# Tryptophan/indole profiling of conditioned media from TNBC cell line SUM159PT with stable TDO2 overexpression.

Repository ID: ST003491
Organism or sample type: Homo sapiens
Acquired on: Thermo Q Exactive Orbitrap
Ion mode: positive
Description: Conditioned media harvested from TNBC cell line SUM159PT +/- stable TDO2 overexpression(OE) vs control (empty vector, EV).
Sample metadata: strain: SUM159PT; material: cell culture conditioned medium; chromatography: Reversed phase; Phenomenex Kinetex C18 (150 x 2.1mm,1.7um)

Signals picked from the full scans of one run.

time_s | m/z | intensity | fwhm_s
50 | 251.100 | 1.2e5 | 2
50 | 179.093 | 6.1e4 | 6
50 | 467.216 | 5.8e4 | 2
50 | 109.522 | 5.7e4 | 6
50 | 157.097 | 4.0e4 | 2
50 | 219.134 | 2.1e5 | 2
50 | 145.133 | 5.4e4 | 2
50 | 168.016 | 1.9e4 | 5
50 | 236.998 | 1.9e4 | 4
51 | 205.118 | 3.6e5 | 2
51 | 277.175 | 2.9e5 | 2
51 | 139.092 | 1.9e5 | 2
51 | 242.561 | 1.6e5 | 2
51 | 143.081 | 6.8e4 | 2
51 | 242.015 | 4.6e4 | 2
51 | 91.542 | 2.2e4 | 4
51 | 137.096 | 1.7e4 | 7
51 | 277.103 | 2.6e5 | 2
51 | 174.087 | 1.7e5 | 2
51 | 112.018 | 1.2e5 | 7
51 | 115.123 | 8.0e4 | 2
51 | 126.972 | 6.7e4 | 7
51 | 69.045 | 6.3e4 | 12
51 | 276.118 | 5.6e4 | 2
51 | 135.084 | 5.0e4 | 2
51 | 168.077 | 4.5e4 | 2
51 | 100.033 | 4.5e4 | 7
51 | 100.050 | 3.6e4 | 11
51 | 108.517 | 3.6e4 | 7
51 | 90.977 | 3.2e4 | 4
51 | 115.039 | 2.7e4 | 11
51 | 97.040 | 2.6e4 | 10
51 | 126.055 | 2.0e4 | 4
51 | 236.930 | 2.0e4 | 2
51 | 157.086 | 2.0e4 | 4
51 | 123.117 | 1.9e4 | 4
52 | 167.093 | 5.0e5 | 2
52 | 141.066 | 2.3e5 | 2
52 | 576.225 | 1.7e5 | 2
52 | 99.014 | 7.7e4 | 2
